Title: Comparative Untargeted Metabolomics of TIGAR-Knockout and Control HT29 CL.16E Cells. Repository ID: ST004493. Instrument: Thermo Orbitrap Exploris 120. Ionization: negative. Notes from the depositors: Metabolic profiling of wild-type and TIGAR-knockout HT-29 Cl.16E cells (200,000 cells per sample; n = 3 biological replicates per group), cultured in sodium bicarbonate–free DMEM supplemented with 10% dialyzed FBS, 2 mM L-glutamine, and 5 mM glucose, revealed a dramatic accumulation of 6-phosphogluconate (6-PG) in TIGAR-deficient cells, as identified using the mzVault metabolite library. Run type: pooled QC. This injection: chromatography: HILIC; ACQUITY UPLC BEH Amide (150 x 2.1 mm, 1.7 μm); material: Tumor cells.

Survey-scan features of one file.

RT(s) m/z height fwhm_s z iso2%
91 111.9375 2.5e5 3 1 -
91 123.9752 1.1e5 15 - -
91 135.9390 9.6e4 13 - -
91 98.0248 8.0e4 2 - -
91 79.9573 7.1e5 2 - -
91 95.9523 1.4e5 18 - -
92 98.9668 7.5e5 1 - -
92 109.9420 6.7e5 2 - -
92 116.9344 2.4e5 6 - -
92 80.0016 2.0e5 3 - -
92 85.0043 1.2e5 14 - -
92 126.9051 1.8e5 24 - -
92 117.0208 1.7e5 6 - -
92 98.9490 1.3e5 2 - -
92 121.0349 8.9e4 19 - -
92 96.9221 5.7e5 4 - -
92 135.0425 3.5e5 6 - -
92 111.9375 2.7e5 2 - -
92 124.9799 1.2e5 5 - -
92 108.0316 1.2e5 13 - -
92 90.0098 9.4e4 13 - -
92 96.9764 8.1e4 4 - -
93 125.0164 9.1e5 33 - -
93 116.9286 8.8e5 43 - -
93 121.9918 1.6e5 9 - -
93 111.0312 1.7e5 2 - -
93 72.9431 1.6e5 3 - -
93 105.9894 1.1e5 2 - -
93 127.0134 2.7e5 1 - -
93 121.0156 2.6e5 3 - -
93 72.9931 2.1e5 6 - -
93 135.8949 1.5e5 7 1 -
93 80.9168 1.0e5 31 - -
93 146.0248 2.6e5 11 - -
94 112.0153 3.8e5 9 - -
94 111.9375 2.8e5 5 - -
94 98.9491 1.3e5 6 - -
94 98.9668 7.5e5 14 - -
94 109.9420 7.1e5 3 - -
94 116.9344 2.4e5 6 - -
94 95.9761 2.1e5 8 - -
94 80.9652 2.1e5 8 - -
94 121.0159 1.9e5 3 - -
94 76.9700 1.7e5 3 - -
94 122.9701 9.3e4 5 - -
94 135.9382 8.0e4 8 - -
94 72.9431 1.7e5 3 - -
94 98.0248 8.7e4 6 1 -
95 70.9461 2.2e5 2 - -
95 119.9470 1.4e5 1 - -
95 84.9914 1.1e5 1 - -
95 78.9189 8.8e4 13 - -
95 80.0016 2.0e5 3 - -
95 79.9573 6.3e5 6 - -
95 109.0156 1.5e5 6 - -
96 96.9221 5.5e5 6 - -
96 72.9931 2.2e5 2 - -
96 76.9700 1.7e5 2 - -
96 124.9799 9.9e4 3 - -
96 123.9021 2.1e5 6 - -
96 121.0159 2.0e5 1 - -
97 109.9420 6.8e5 3 - -
97 111.9376 2.7e5 1 - -
97 72.9931 2.1e5 8 - -
97 92.0254 1.1e5 2 - -
98 111.9375 2.4e5 3 - -
98 72.9930 1.9e5 1 - -
98 73.0407 1.0e5 1 - -
98 89.0244 9.2e4 9 - -
98 140.9863 6.7e5 4 - -
98 70.9461 2.4e5 6 - -
98 124.9914 1.9e5 74 - -
98 135.9510 1.5e5 12 - -
98 111.0312 1.3e5 4 - -
98 83.0251 8.5e4 10 - -
99 93.0207 1.0e6 6 - -
99 124.9718 3.0e5 2 - -
99 80.0016 2.0e5 15 - -
99 136.0265 1.7e5 8 - -
100 135.0425 3.3e5 15 - -
100 83.0251 1.2e5 3 - -
100 105.9894 9.0e4 3 - -
100 73.0407 4.0e5 4 1 -
100 111.9375 1.9e5 5 - -
100 127.0133 1.8e5 30 - -
100 132.8679 1.4e5 32 - -
100 85.0043 1.2e5 4 - -
101 109.9420 4.9e5 3 - -
101 76.9700 1.8e5 5 - -
101 95.0251 8.7e4 66 - -
101 111.0200 8.3e4 6 - -
101 93.0207 9.4e5 4 - -
101 72.9431 1.9e5 13 - -
102 140.9863 5.3e5 4 - -
102 108.0316 1.1e5 6 - -
102 83.0251 9.7e4 5 - -
103 92.0254 8.9e4 1 - -
103 76.9700 2.0e5 4 - -
103 89.0244 9.1e4 4 - -
104 96.0203 2.4e5 3 - -
